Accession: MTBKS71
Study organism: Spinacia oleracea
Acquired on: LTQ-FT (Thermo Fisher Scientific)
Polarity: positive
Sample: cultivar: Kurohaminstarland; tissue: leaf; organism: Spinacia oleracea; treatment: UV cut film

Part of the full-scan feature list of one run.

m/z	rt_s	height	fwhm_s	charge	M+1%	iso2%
425.257	1407	1.2e4	15	-	-	-
987.481	1407	1.2e4	9	-	-	-
1043.494	1409	2.2e4	8	2	101	-
1075.434	1409	2.2e4	8	1	55	-
665.283	1409	1.7e4	8	-	-	-
484.186	1411	2.4e4	8	-	-	-
679.370	1411	1.7e4	6	-	-	-
614.270	1413	1.6e4	9	-	-	-
394.893	1413	1.0e4	24	-	-	-
827.445	1413	8.6e3	14	-	-	-
626.246	1415	2.6e4	9	1	39	-
425.253	1415	1.2e4	22	-	-	-
839.372	1417	2.9e4	13	1	44	15
691.034	1417	2.0e4	13	-	-	-
541.282	1417	1.0e4	21	-	-	-
378.030	1417	8.0e3	45	-	-	-
841.353	1418	2.3e4	9	1	47	-
350.117	1418	2.1e4	58	-	-	-
394.904	1418	1.1e4	13	-	-	-
927.352	1418	1.1e4	7	-	-	-
1177.494	1420	3.1e4	7	1	54	-
713.133	1420	1.3e4	7	-	-	-
712.883	1420	8.0e3	9	-	-	-
693.278	1422	2.4e4	9	1	40	-
425.280	1422	1.2e4	29	-	-	-
394.894	1422	1.2e4	22	-	-	-
785.382	1424	1.3e4	10	-	-	-
921.419	1424	1.2e4	14	-	-	-
651.375	1426	9.9e3	14	-	-	-
1053.348	1428	1.7e4	6	-	-	-
787.398	1428	1.4e4	10	-	-	-
269.139	1430	2.9e4	10	-	-	-
933.457	1430	2.1e4	8	-	-	-
552.869	1430	1.5e4	22	-	-	-
394.907	1430	1.4e4	23	-	-	-
1039.468	1430	1.3e4	12	-	-	-
677.283	1430	1.3e4	14	-	-	-
502.606	1430	1.0e4	14	-	-	-
610.213	1430	8.9e3	46	-	-	-
368.580	1430	8.5e3	31	-	-	-
1091.531	1432	2.8e4	8	-	-	-
1382.097	1432	1.5e4	25	-	-	-
665.391	1432	1.4e4	21	1	48	-
903.389	1432	1.3e4	8	-	-	-
797.434	1432	1.2e4	12	-	-	-
381.036	1432	1.0e4	23	-	-	-
368.569	1432	8.4e3	56	-	-	-
236.184	1434	2.7e4	15	-	-	-
490.229	1434	2.4e4	10	-	-	-
987.482	1434	2.0e4	10	1	61	-
789.791	1434	1.8e4	27	-	-	-
1252.070	1434	1.5e4	10	-	-	-
520.336	1434	1.3e4	8	-	-	-
1105.510	1434	1.3e4	8	-	-	-
455.192	1434	1.2e4	8	-	-	-
425.270	1434	1.0e4	10	-	-	-
1177.493	1436	2.8e4	8	1	56	-
841.424	1436	2.5e4	10	1	50	-
691.071	1436	2.4e4	29	-	-	-
677.355	1436	1.8e4	10	-	-	-
394.899	1436	1.6e4	23	-	-	-
899.375	1436	1.5e4	8	-	-	-
921.405	1436	1.5e4	20	-	-	-
502.598	1436	1.4e4	31	-	-	-
1105.692	1436	1.3e4	25	-	-	-
691.085	1438	1.9e4	23	-	-	-
581.189	1438	1.6e4	12	-	-	-
381.036	1438	1.6e4	19	-	-	-
789.810	1438	1.5e4	17	-	-	-
955.463	1438	1.2e4	10	-	-	-
959.488	1438	1.2e4	12	1	65	-
309.998	1438	1.2e4	59	-	-	-
308.001	1438	1.2e4	29	-	-	-
394.910	1438	1.1e4	27	-	-	-
1137.536	1438	1.1e4	9	-	-	-
425.287	1438	1.1e4	15	-	-	-
541.282	1438	1.0e4	33	-	-	-
368.583	1438	8.2e3	23	-	-	-
425.275	1440	1.4e4	25	-	-	-
502.614	1440	1.1e4	23	-	-	-
553.250	1442	1.9e4	7	-	-	-
408.609	1442	1.7e4	7	-	-	-
889.342	1442	1.4e4	11	1	62	-
266.233	1442	8.4e3	45	-	-	-
1123.682	1443	2.0e4	36	1	74	-
614.289	1443	1.7e4	9	-	-	-
839.337	1443	1.7e4	7	-	-	-
950.446	1443	1.4e4	15	2	132	-
739.391	1445	1.8e4	7	-	-	-
614.300	1445	1.7e4	25	-	-	-
502.607	1445	1.1e4	19	-	-	-
721.381	1445	1.0e4	7	-	-	-
837.393	1447	1.6e4	11	-	-	-
1139.657	1447	1.6e4	17	-	-	-
622.214	1449	1.5e4	8	-	-	-
551.353	1449	1.4e4	24	-	-	-
1083.360	1451	3.2e4	10	1	60	-
425.290	1451	8.5e3	13	-	-	-
1233.530	1451	8.4e3	8	2	126	-
282.417	1453	3.0e4	6	-	-	-
691.051	1453	2.4e4	11	-	-	-
552.844	1453	2.1e4	21	-	-	-
874.242	1453	2.0e4	8	-	-	-
423.623	1453	1.9e4	8	-	-	-
282.415	1453	1.5e4	8	-	-	-
394.892	1453	1.5e4	6	-	-	-
502.591	1453	1.4e4	41	-	-	-
425.268	1453	1.4e4	12	-	-	-
460.706	1453	1.3e4	21	-	-	-
368.565	1453	1.0e4	10	-	-	-
552.874	1455	1.5e4	10	-	-	-
848.170	1455	1.3e4	10	-	-	-
544.233	1455	1.1e4	8	-	-	-
375.156	1457	3.1e4	8	-	-	-
350.117	1457	2.2e4	31	-	-	-
1120.733	1459	9.8e3	30	-	-	-
541.282	1461	1.1e4	21	-	-	-
469.355	1461	1.0e4	28	-	-	-
812.420	1461	9.5e3	17	-	-	-
308.001	1461	9.0e3	15	-	-	-
693.278	1462	2.9e4	11	1	39	-
509.093	1462	2.7e4	9	-	-	-
236.184	1462	2.5e4	38	-	-	-
1323.589	1462	1.1e4	19	-	-	-
368.571	1462	9.9e3	29	-	-	-
987.445	1462	8.7e3	15	1	49	-
612.209	1462	8.1e3	17	-	-	-
788.278	1464	1.6e4	7	1	32	-
825.392	1464	1.3e4	15	1	34	-
691.074	1468	1.8e4	11	-	-	-
653.301	1470	1.8e4	21	3	91	-
789.796	1470	1.4e4	12	-	-	-
1382.104	1470	1.2e4	8	-	-	-
394.907	1470	1.1e4	9	-	-	-
921.423	1470	1.1e4	14	-	-	-
502.604	1470	1.1e4	11	-	-	-
425.284	1470	9.7e3	12	-	-	-
460.724	1470	9.5e3	8	-	-	-
980.451	1472	2.3e4	21	-	-	-
366.176	1472	1.5e4	10	-	-	-
331.139	1472	1.0e4	10	-	-	-
815.276	1472	8.2e3	10	-	-	-
308.001	1474	1.0e4	15	-	-	-
765.989	1474	9.5e3	20	-	-	-
1285.411	1474	9.1e3	14	1	75	-
979.274	1474	8.3e3	8	1	52	-
677.136	1476	3.0e4	16	1	30	-
1015.202	1476	2.6e4	14	1	56	16
1148.482	1476	1.5e4	16	2	113	-
1370.296	1476	1.1e4	12	1	78	-
1353.267	1476	1.0e4	12	1	72	-
921.379	1476	8.9e3	16	-	-	-
947.346	1478	3.1e4	20	1	65	14
485.109	1478	1.5e4	12	-	-	-
309.998	1478	1.0e4	16	-	-	-
719.105	1478	8.3e3	16	-	-	-
1032.228	1480	3.0e4	14	1	52	20
823.173	1480	1.3e4	12	1	44	-
980.953	1480	1.0e4	21	-	-	-
766.324	1480	9.3e3	12	3	72	-
425.261	1480	8.9e3	23	-	-	-
688.182	1482	1.6e4	18	1	36	-
381.036	1482	9.4e3	36	-	-	-
691.044	1485	1.8e4	27	-	-	-
614.264	1485	1.5e4	19	-	-	-
552.840	1485	1.4e4	23	-	-	-
789.760	1485	1.2e4	17	-	-	-
1105.653	1485	1.0e4	15	-	-	-
921.384	1485	8.9e3	9	-	-	-
960.429	1487	1.7e4	8	1	67	-
888.259	1487	1.5e4	8	-	-	-
607.203	1487	1.1e4	8	1	25	-
309.998	1487	1.0e4	11	-	-	-
597.240	1489	1.4e4	8	-	-	-
308.001	1489	1.1e4	33	-	-	-
611.365	1489	1.0e4	9	-	-	-
350.117	1491	2.2e4	32	-	-	-
611.289	1491	1.7e4	94	-	-	-
755.335	1491	1.3e4	7	-	-	-
1139.657	1491	1.3e4	14	-	-	-
469.354	1491	1.1e4	11	-	-	-
610.212	1491	8.8e3	14	-	-	-
1075.535	1493	2.5e4	9	1	72	-
649.396	1493	2.3e4	9	-	-	-
1092.562	1493	2.2e4	9	-	-	-
552.858	1493	1.5e4	35	-	-	-
473.363	1493	1.2e4	7	-	-	-
781.439	1495	3.1e4	9	-	-	-
540.948	1495	2.8e4	23	3	52	-
236.184	1495	2.2e4	16	-	-	-
691.085	1495	1.4e4	11	-	-	-
609.267	1495	1.3e4	67	-	-	-
460.716	1495	1.1e4	35	-	-	-
612.210	1496	8.4e3	16	-	-	-
614.288	1498	2.0e4	27	-	-	-
394.903	1498	1.3e4	14	-	-	-
502.600	1498	1.2e4	30	-	-	-
502.592	1501	2.1e4	10	-	-	-
523.080	1501	2.0e4	7	1	47	-
394.906	1501	1.4e4	23	-	-	-
544.204	1501	1.2e4	7	-	-	-
394.897	1503	2.5e4	8	-	-	-
460.710	1503	2.4e4	8	-	-	-
425.272	1503	2.2e4	18	-	-	-
1382.075	1503	2.2e4	11	-	-	-
1105.674	1503	2.1e4	11	-	-	-
1062.239	1503	1.8e4	10	1	65	-
368.571	1503	1.6e4	7	-	-	-
174.369	1503	1.5e4	8	-	-	-
789.771	1505	3.0e4	10	-	-	-
394.893	1505	2.2e4	12	-	-	-
425.267	1505	2.0e4	13	-	-	-
1071.468	1505	1.7e4	18	2	118	-
347.077	1505	1.6e4	10	-	-	-
348.415	1505	1.5e4	8	3	56	-
394.888	1505	1.4e4	7	-	-	-
368.568	1505	1.4e4	18	-	-	-
261.561	1505	1.2e4	8	-	-	-
460.700	1505	1.0e4	7	-	-	-
130.779	1505	9.8e3	10	-	-	-
223.448	1505	9.0e3	13	-	-	-
345.532	1505	8.9e3	10	-	-	-
348.411	1505	8.0e3	7	-	-	-
614.295	1508	3.2e4	15	-	-	-
691.075	1508	3.0e4	8	-	-	-
789.798	1508	2.4e4	8	-	-	-
552.866	1508	2.3e4	15	-	-	-
502.608	1508	1.9e4	10	-	-	-
425.284	1508	1.8e4	21	-	-	-
394.910	1508	1.8e4	10	-	-	-
460.723	1508	1.8e4	18	-	-	-
709.310	1508	1.8e4	5	-	-	-
368.580	1508	1.1e4	11	-	-	-
345.545	1508	8.1e3	8	-	-	-
588.260	1510	1.6e4	8	-	-	-
1105.705	1510	1.5e4	8	-	-	-
921.428	1510	1.4e4	11	-	-	-
552.871	1510	1.1e4	29	-	-	-
994.457	1513	1.1e4	6	-	-	-
381.036	1513	1.1e4	30	-	-	-
921.305	1513	8.8e3	6	-	-	-
1105.547	1516	8.5e3	7	-	-	-
614.262	1518	1.6e4	7	-	-	-
502.581	1518	1.0e4	11	-	-	-
611.288	1519	2.0e4	42	-	-	-
867.403	1519	1.2e4	8	1	62	-
236.184	1521	2.4e4	38	-	-	-
541.282	1521	1.9e4	26	-	-	-
693.278	1521	1.2e4	8	-	-	-
614.269	1523	1.8e4	11	-	-	-
394.891	1523	1.3e4	9	-	-	-
502.585	1523	1.3e4	11	-	-	-
921.388	1523	1.2e4	23	-	-	-
460.703	1523	1.1e4	23	-	-	-
551.353	1523	9.3e3	42	2	79	-
266.233	1523	8.1e3	13	-	-	-
614.251	1524	1.2e4	7	-	-	-
451.164	1526	2.6e4	10	1	22	-
226.436	1528	8.4e3	8	-	-	-
350.117	1529	2.4e4	44	-	-	-
382.030	1529	8.0e3	46	-	-	-
309.998	1531	1.1e4	36	-	-	-
1357.595	1532	2.2e4	6	1	73	-
695.294	1532	2.2e4	14	1	41	-
339.654	1532	2.0e4	8	2	23	-
789.787	1532	1.7e4	13	-	-	-
394.899	1532	1.7e4	11	-	-	-
425.275	1532	1.7e4	8	-	-	-
679.800	1532	1.6e4	6	-	-	-
921.405	1532	1.4e4	19	-	-	-
460.713	1532	1.3e4	22	-	-	-
308.001	1532	1.3e4	17	-	-	-
1287.576	1532	1.0e4	8	1	103	-
696.326	1532	8.4e3	8	-	-	-
552.857	1534	2.0e4	14	-	-	-
469.354	1534	1.5e4	39	1	37	-
1382.077	1534	1.3e4	14	-	-	-
1105.676	1534	1.2e4	19	-	-	-
691.048	1536	2.0e4	28	-	-	-
789.769	1536	1.6e4	28	-	-	-
812.419	1537	1.4e4	31	-	-	-
249.206	1537	7.9e3	10	-	-	-
1139.657	1539	1.7e4	19	-	-	-
309.998	1539	9.9e3	7	-	-	-
502.606	1539	9.5e3	8	-	-	-
1123.682	1541	2.3e4	42	-	-	-
381.036	1541	1.1e4	88	-	-	-
405.207	1541	8.0e3	44	-	-	-
771.403	1542	3.1e4	10	1	38	-
763.283	1542	1.5e4	8	-	-	-
679.370	1542	1.1e4	8	-	-	-
253.557	1544	9.2e3	6	-	-	-
693.278	1545	1.6e4	9	-	-	-
1115.390	1545	9.8e3	8	-	-	-
552.864	1547	2.0e4	23	-	-	-
394.904	1547	1.3e4	28	-	-	-
268.561	1548	2.7e4	5	-	-	-
691.072	1548	2.3e4	29	-	-	-
425.283	1548	1.6e4	13	-	-	-
460.723	1548	1.6e4	18	-	-	-
394.909	1548	1.6e4	17	-	-	-
1043.232	1548	1.5e4	8	1	63	-
572.265	1548	1.3e4	6	-	-	-
368.582	1548	1.1e4	12	-	-	-
921.415	1550	1.6e4	38	-	-	-
552.850	1552	3.1e4	10	-	-	-
537.095	1552	2.6e4	7	1	34	-
502.587	1552	2.6e4	12	-	-	-
394.894	1552	2.4e4	10	-	-	-
425.269	1552	2.4e4	12	-	-	-
269.064	1553	2.5e4	11	-	-	-
1090.271	1553	2.3e4	12	1	60	-
1105.660	1553	2.1e4	19	-	-	-
1078.478	1553	1.7e4	16	2	112	-
394.899	1553	1.7e4	18	-	-	-
179.041	1553	1.6e4	9	-	-	-
357.759	1553	1.6e4	7	-	-	-
368.567	1553	1.6e4	7	-	-	-
502.598	1553	1.5e4	25	-	-	-
460.713	1553	1.5e4	14	-	-	-
425.277	1553	1.3e4	18	-	-	-
536.635	1553	1.3e4	9	-	-	-
368.575	1553	1.0e4	23	-	-	-
345.533	1553	9.3e3	12	-	-	-
460.729	1553	9.1e3	19	-	-	-
1347.038	1553	8.8e3	11	2	81	-
215.840	1553	8.0e3	23	-	-	-
789.782	1555	2.6e4	14	-	-	-
1382.081	1555	2.3e4	14	-	-	-
361.092	1555	2.1e4	10	-	-	-
394.890	1555	2.1e4	12	-	-	-
179.043	1555	1.4e4	14	-	-	-
268.569	1555	9.2e3	9	-	-	-
614.266	1557	2.8e4	7	-	-	-
691.047	1557	2.7e4	11	-	-	-
552.841	1557	2.7e4	9	-	-	-
425.265	1557	1.9e4	9	-	-	-
368.564	1557	1.2e4	9	-	-	-
886.236	1557	8.6e3	14	-	-	-
588.260	1559	8.9e3	12	-	-	-
1093.495	1560	1.5e4	9	-	-	-
460.714	1560	1.2e4	27	-	-	-
1213.403	1562	2.4e4	9	1	63	-
502.590	1562	1.0e4	7	-	-	-
338.641	1562	9.1e3	7	-	-	-
809.397	1564	1.8e4	23	-	-	-
614.266	1564	1.5e4	12	-	-	-
614.287	1566	2.1e4	16	-	-	-
502.600	1566	1.3e4	18	-	-	-
308.001	1566	1.1e4	57	-	-	-
691.093	1568	1.4e4	9	-	-	-
460.736	1568	7.9e3	16	-	-	-
1105.685	1569	1.1e4	14	-	-	-
769.386	1569	1.1e4	10	-	-	-
309.998	1569	9.7e3	45	-	-	-
762.350	1571	1.7e4	7	-	-	-
614.277	1571	1.6e4	12	-	-	-
1139.656	1571	1.5e4	52	-	-	-
679.370	1571	1.1e4	7	-	-	-
783.164	1573	1.1e4	9	-	-	-
1140.660	1576	1.2e4	58	-	-	-
469.354	1578	1.9e4	29	-	-	-
551.353	1578	1.3e4	25	-	-	-
552.820	1582	9.9e3	13	-	-	-
1414.653	1585	2.4e4	8	-	-	-
1119.526	1585	1.8e4	8	1	57	-
541.281	1585	1.5e4	26	-	-	-
1415.635	1585	1.5e4	6	-	-	-
1382.026	1585	1.2e4	17	-	-	-
679.370	1585	1.0e4	17	-	-	-
266.233	1585	8.1e3	50	-	-	-
350.117	1587	2.4e4	43	-	-	-
614.259	1587	2.0e4	18	-	-	-
691.040	1587	2.0e4	16	-	-	-
552.833	1587	1.7e4	16	-	-	-
394.882	1587	1.3e4	16	-	-	-
502.578	1587	1.3e4	20	-	-	-
1105.633	1587	1.2e4	15	-	-	-
460.695	1587	1.1e4	16	-	-	-
425.258	1587	1.1e4	15	-	-	-
394.244	1589	9.9e3	7	-	-	-
1124.686	1591	1.7e4	52	-	-	-
781.295	1591	1.1e4	11	1	48	-
465.234	1591	9.8e3	7	-	-	-
691.082	1591	9.7e3	11	-	-	-
691.071	1593	1.8e4	13	-	-	-
614.286	1593	1.6e4	11	-	-	-
1282.610	1593	1.6e4	7	-	-	-
552.862	1593	1.4e4	9	-	-	-
921.415	1593	1.1e4	9	-	-	-
502.602	1593	1.0e4	11	-	-	-
394.904	1593	1.0e4	5	-	-	-
825.428	1593	8.3e3	13	-	-	-
691.040	1598	1.7e4	18	-	-	-
789.753	1598	1.6e4	33	-	-	-
309.998	1598	1.1e4	34	-	-	-
249.206	1598	8.9e3	33	-	-	-
609.146	1600	2.7e4	9	1	26	-
709.309	1600	1.8e4	7	-	-	-
789.780	1600	1.5e4	9	-	-	-
